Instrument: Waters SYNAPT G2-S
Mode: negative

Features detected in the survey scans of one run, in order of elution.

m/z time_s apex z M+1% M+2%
379.176 209 3.1e2 - - -
213.113 209 3.0e2 - - -
486.119 209 2.1e2 - - -
751.376 211 2.1e3 - - -
320.117 211 1.5e3 - - -
833.288 211 1.5e3 - - -
207.064 211 1.1e3 - - -
142.087 211 9.5e2 - - -
243.124 211 9.3e2 - - -
327.108 211 7.3e2 - - -
261.134 211 6.2e2 - - -
318.137 211 3.7e2 - - -
254.139 211 3.2e2 - - -
260.095 211 2.4e2 - - -
387.169 211 2.2e2 - - -
269.045 212 2.3e3 - - -
467.060 212 1.7e3 - - -
491.120 212 1.3e3 - - -
174.956 212 5.8e2 - - -
217.144 212 5.4e2 - - -
345.118 212 4.5e2 - - -
127.076 212 4.3e2 - - -
582.225 212 4.0e2 - - -
219.999 212 2.8e2 - - -
518.165 212 2.6e2 - - -
441.085 212 2.4e2 - - -
371.080 213 3.3e3 1 20 -
651.157 213 2.1e3 - - -
240.124 213 2.1e3 - - -
447.092 213 1.8e3 1 26 -
508.222 213 1.2e3 - - -
197.081 213 7.2e2 - - -
271.066 213 4.4e2 - - -
383.133 213 2.2e2 - - -
321.156 214 2.7e3 1 23 -
380.175 214 2.2e3 - - -
309.146 214 1.2e3 - - -
231.123 214 1.0e3 - - -
273.170 214 7.0e2 - - -
389.146 214 5.4e2 - - -
401.091 214 5.1e2 - - -
625.142 214 4.9e2 - - -
171.103 214 4.9e2 - - -
362.161 214 4.9e2 - - -
269.175 214 4.7e2 - - -
227.128 214 3.6e2 - - -
252.086 214 3.5e2 - - -
459.087 214 3.5e2 - - -
259.119 214 3.3e2 - - -
258.135 214 3.2e2 - - -
390.185 214 2.6e2 - - -
220.993 214 2.2e2 - - -
417.213 215 9.5e2 - - -
461.108 215 6.7e2 - - -
211.061 215 4.6e2 - - -
132.048 215 3.3e2 - - -
371.134 215 2.4e2 - - -
113.024 216 3.0e3 - - -
175.024 216 2.7e3 1 12 -
359.135 216 2.4e3 1 23 -
489.069 216 1.5e3 - - -
413.145 216 1.0e3 1 28 -
139.039 216 3.7e2 - - -
297.134 216 3.3e2 - - -
577.157 216 3.0e2 - - -
285.171 216 2.9e2 - - -
509.224 216 2.8e2 - - -
266.995 216 2.7e2 - - -
149.060 216 2.6e2 - - -
130.966 216 2.4e2 - - -
347.134 216 2.3e2 - - -
247.010 216 2.3e2 - - -
383.171 217 3.7e3 1 23 -
324.156 217 2.3e3 - - -
193.035 217 1.9e3 - - -
271.155 217 1.7e3 - - -
371.172 217 1.4e3 - - -
218.086 217 1.3e3 - - -
177.095 217 9.9e2 - - -
399.127 217 9.7e2 - - -
248.095 217 3.1e2 - - -
223.095 217 2.9e2 - - -
239.128 218 3.9e3 - - -
415.197 218 7.8e2 - - -
137.024 218 6.9e2 - - -
283.155 218 2.9e2 - - -
314.056 218 2.9e2 - - -
287.024 218 2.2e2 - - -
184.098 219 3.1e3 - - -
422.150 219 1.1e3 - - -
199.098 219 7.7e2 - - -
198.114 219 7.7e2 - - -
668.167 219 5.4e2 - - -
375.165 219 4.2e2 - - -
403.193 219 4.1e2 - - -
413.182 219 3.1e2 - - -
183.102 219 2.1e2 - - -
273.077 220 4.1e3 - - -
240.125 220 3.0e3 - - -
345.155 220 2.4e3 - - -
471.092 220 1.1e3 1 19 -
377.197 220 6.6e2 - - -
547.016 220 3.6e2 - - -
315.087 220 3.0e2 - - -
225.114 220 2.5e2 - - -
459.092 220 2.3e2 - - -
477.101 220 2.1e2 - - -
175.097 222 4.4e3 - - -
435.223 222 1.1e3 - - -
297.171 222 6.8e2 - - -
563.175 222 6.1e2 - - -
241.108 222 5.6e2 - - -
595.132 222 4.4e2 - - -
254.142 222 3.3e2 - - -
626.146 222 2.5e2 - - -
445.079 223 4.0e3 1 22 -
272.055 223 2.4e3 - - -
399.166 223 1.7e3 - - -
665.286 223 1.3e3 - - -
445.106 223 9.9e2 - - -
334.023 223 9.3e2 - - -
267.124 223 7.8e2 - - -
194.082 223 6.0e2 - - -
515.120 223 5.7e2 - - -
535.110 223 4.2e2 - - -
313.167 223 3.8e2 - - -
258.098 223 3.5e2 - - -
270.006 223 2.7e2 - - -
404.174 223 2.7e2 - - -
527.034 223 2.6e2 - - -
479.118 223 2.2e2 - - -
283.118 223 2.1e2 - - -
319.140 224 1.1e3 - - -
204.998 224 1.0e3 - - -
672.133 224 6.5e2 - - -
331.140 224 5.1e2 - - -
443.189 224 5.1e2 - - -
362.165 224 4.7e2 - - -
489.103 224 4.5e2 - - -
439.159 224 4.4e2 - - -
667.140 224 3.8e2 - - -
230.998 224 3.4e2 - - -
299.150 224 3.1e2 - - -
447.026 224 2.8e2 - - -
320.936 224 2.5e2 - - -
658.180 225 4.4e3 1 44 13
187.007 225 3.7e3 1 14 8
303.992 225 2.5e3 1 27 -
879.219 225 1.5e3 1 69 19
582.162 225 1.5e3 - - -
258.992 225 8.8e2 - - -
344.118 225 8.6e2 - - -
463.059 225 7.0e2 - - -
577.121 225 6.4e2 - - -
464.067 225 6.1e2 - - -
385.188 225 5.9e2 - - -
232.976 225 5.8e2 - - -
191.020 225 5.7e2 - - -
636.186 225 5.1e2 - - -
885.237 225 5.0e2 - - -
301.057 225 3.1e2 - - -
385.151 225 3.0e2 - - -
427.161 225 2.7e2 - - -
331.176 225 2.7e2 - - -
409.141 226 3.7e3 1 36 -
327.109 226 2.5e3 - - -
113.024 226 1.3e3 - - -
895.190 226 1.2e3 1 49 -
462.053 226 9.3e2 - - -
616.275 226 7.7e2 - - -
421.162 226 6.3e2 - - -
690.126 226 5.5e2 - - -
429.176 226 4.6e2 - - -
526.037 226 4.5e2 - - -
246.992 226 4.2e2 - - -
395.138 226 3.9e2 - - -
324.018 226 3.7e2 - - -
1106.274 226 3.5e2 - - -
351.096 226 3.0e2 - - -
361.136 226 2.4e2 - - -
214.966 226 2.4e2 - - -
167.035 226 2.2e2 - - -
266.106 226 2.2e2 - - -
674.151 227 3.4e3 1 28 -
383.172 227 3.2e3 - - -
271.062 227 2.9e3 - - -
522.186 227 2.7e3 1 26 -
253.119 227 2.4e3 - - -
336.148 227 1.4e3 1 26 -
307.134 227 9.0e2 - - -
227.129 227 7.9e2 - - -
285.170 227 7.6e2 - - -
473.075 227 4.4e2 - - -
241.145 227 4.1e2 - - -
171.102 227 4.0e2 - - -
752.220 227 3.4e2 - - -
107.050 227 3.4e2 - - -
406.182 227 2.5e2 - - -
379.213 228 3.9e3 1 24 -
547.147 228 2.8e3 1 25 -
123.045 228 2.4e3 1 9 -
272.055 228 2.2e3 - - -
493.094 228 1.3e3 - - -
334.025 228 1.0e3 - - -
369.161 228 8.8e2 - - -
610.229 228 6.7e2 - - -
469.077 228 6.3e2 - - -
403.159 228 4.8e2 - - -
382.172 228 2.5e2 - - -
399.167 229 1.6e3 - - -
269.139 229 6.1e2 - - -
292.120 229 5.2e2 - - -
425.147 229 4.7e2 - - -
273.172 229 3.6e2 - - -
253.145 229 3.4e2 - - -
239.129 230 4.1e2 - - -
170.083 230 3.4e2 - - -
375.160 230 2.5e2 - - -
303.181 230 2.4e2 - - -
243.123 231 2.5e3 - - -
549.258 231 4.7e2 - - -
359.171 231 3.7e2 - - -
245.140 233 3.7e3 1 11 -
387.203 233 3.3e3 1 22 -
186.114 233 3.3e3 - - -
380.176 233 2.5e3 1 23 -
218.048 233 1.4e3 - - -
405.176 233 8.7e2 - - -
571.074 233 5.6e2 - - -
313.127 233 5.4e2 - - -
211.062 233 4.7e2 - - -
264.125 233 4.5e2 - - -
419.135 233 4.3e2 - - -
324.143 233 3.7e2 - - -
364.998 233 2.5e2 - - -
409.152 233 2.4e2 - - -
401.183 234 3.0e3 1 23 -
193.035 234 2.9e3 - - -
287.150 234 1.0e3 - - -
268.120 234 9.0e2 - - -
495.179 234 6.3e2 - - -
346.134 234 5.0e2 - - -
449.147 234 4.9e2 - - -
361.145 234 2.8e2 - - -
309.134 234 2.5e2 - - -
285.183 235 3.8e3 1 22 -
322.128 235 2.2e3 - - -
325.094 235 6.7e2 - - -
165.057 235 6.0e2 - - -
381.178 235 5.9e2 - - -
375.109 235 5.8e2 - - -
197.083 235 5.0e2 - - -
252.087 235 3.2e2 - - -
431.229 235 2.6e2 - - -
191.075 236 1.4e3 - - -
403.197 236 1.1e3 1 24 -
491.124 236 4.6e2 - - -
473.204 236 4.1e2 - - -
339.057 236 2.7e2 - - -
282.135 237 2.8e3 - - -
251.129 237 2.6e3 - - -
347.135 237 1.4e3 - - -
199.098 237 9.4e2 - - -
184.098 237 7.3e2 - - -
387.133 237 4.8e2 - - -
267.123 237 4.2e2 - - -
203.082 237 3.6e2 - - -
671.222 237 3.2e2 - - -
387.168 237 2.6e2 - - -
238.110 237 2.5e2 - - -
591.174 238 2.7e3 1 35 -
348.149 238 2.1e3 1 25 7
418.210 238 2.1e3 - - -
253.051 238 1.9e3 - - -
457.115 238 1.3e3 - - -
349.188 238 9.6e2 - - -
329.067 238 9.2e2 - - -
547.148 238 9.1e2 - - -
411.079 238 8.8e2 1 22 -
315.192 238 8.6e2 - - -
174.956 238 8.6e2 - - -
346.987 238 4.8e2 - - -
527.084 238 4.3e2 - - -
299.021 238 3.9e2 - - -
491.084 238 3.4e2 - - -
344.119 238 2.1e2 - - -
342.241 239 1.2e3 - - -
347.172 239 1.2e3 - - -
247.156 239 9.1e2 - - -
272.151 239 5.8e2 - - -
319.168 239 4.2e2 - - -
431.104 239 2.7e2 - - -
593.187 240 1.0e3 - - -
215.129 240 1.0e3 - - -
536.179 240 4.4e2 - - -
316.123 240 3.1e2 - - -
428.203 240 3.0e2 - - -
444.193 240 2.5e2 - - -
284.149 240 2.4e2 - - -
297.171 240 2.3e2 - - -
465.199 241 3.5e3 - - -
461.073 241 2.6e3 1 34 -
475.089 241 1.8e3 - - -
276.088 241 1.7e3 - - -
361.188 241 1.3e3 - - -
400.198 241 5.9e2 - - -
240.123 241 5.5e2 - - -
475.161 241 5.0e2 - - -
173.082 241 4.8e2 - - -
483.054 241 4.0e2 - - -
344.114 241 3.0e2 - - -
285.135 241 2.9e2 - - -
373.151 242 3.0e3 1 16 -
419.167 242 1.4e3 - - -
271.050 242 1.2e3 - - -
287.187 242 8.4e2 - - -
383.139 242 5.3e2 - - -
265.003 242 5.2e2 - - -
306.138 242 4.2e2 - - -
213.113 242 3.9e2 - - -
317.197 242 3.6e2 - - -
277.067 242 3.0e2 - - -
257.013 242 3.0e2 - - -
255.161 242 2.7e2 - - -
299.057 242 2.6e2 - - -
329.120 242 2.5e2 - - -
169.087 244 3.0e3 - - -
225.053 244 1.9e3 - - -
218.085 244 1.7e3 - - -
413.150 244 1.6e3 - - -
270.049 244 1.4e3 - - -
435.134 244 1.4e3 - - -
461.111 244 1.2e3 1 37 -
417.213 244 9.1e2 - - -
143.108 244 9.0e2 - - -
319.141 244 7.8e2 - - -
172.077 244 6.0e2 - - -
294.138 244 5.6e2 - - -
536.185 244 4.5e2 - - -
336.152 244 4.5e2 - - -
429.178 244 3.8e2 - - -
241.109 244 3.8e2 - - -
361.097 244 3.6e2 - - -
441.151 244 3.6e2 - - -
501.257 244 3.4e2 - - -
267.030 244 3.3e2 - - -
116.928 244 3.2e2 - - -
333.156 244 2.6e2 - - -
394.098 244 2.3e2 - - -
432.223 244 2.1e2 - - -
165.091 244 2.1e2 - - -
185.118 245 2.8e3 - - -
242.140 245 2.7e3 1 12 -
321.156 245 2.7e3 1 11 -
123.118 245 1.1e3 - - -
447.211 245 1.1e3 - - -
123.081 245 7.5e2 - - -
271.155 245 6.7e2 - - -
280.120 245 5.6e2 - - -
469.196 245 5.4e2 - - -
445.208 245 3.4e2 - - -
471.188 245 3.3e2 - - -
551.210 245 3.2e2 - - -
376.145 245 2.6e2 - - -
529.067 245 2.3e2 - - -
507.146 246 9.6e2 - - -
425.183 246 6.5e2 - - -
270.067 246 4.3e2 - - -
361.149 246 4.2e2 - - -
415.198 246 4.1e2 1 42 -
259.156 246 3.3e2 - - -
275.186 246 2.2e2 - - -
347.992 246 2.1e2 - - -
311.114 247 2.7e3 - - -
347.135 247 1.0e3 - - -
399.166 247 7.7e2 - - -
411.078 247 5.7e2 - - -
477.105 247 4.3e2 - - -
473.109 247 2.8e2 - - -
418.210 248 1.8e3 1 20 -
184.098 248 1.4e3 - - -
196.098 248 1.4e3 1 20 -
228.124 248 1.1e3 - - -
281.139 248 4.0e2 - - -
389.146 249 2.1e3 1 18 -
193.036 249 1.1e3 - - -
375.167 249 8.4e2 - - -
383.171 249 8.0e2 - - -
186.114 249 7.2e2 - - -
429.213 249 5.6e2 - - -
242.996 249 3.3e2 - - -
144.102 249 3.0e2 - - -
403.163 249 2.9e2 - - -
343.139 249 2.7e2 - - -
411.170 249 2.4e2 - - -
257.094 249 2.3e2 - - -
266.104 250 2.7e3 1 15 -
433.246 250 1.6e3 - - -
239.129 250 1.5e3 - - -
449.109 250 1.2e3 1 32 -
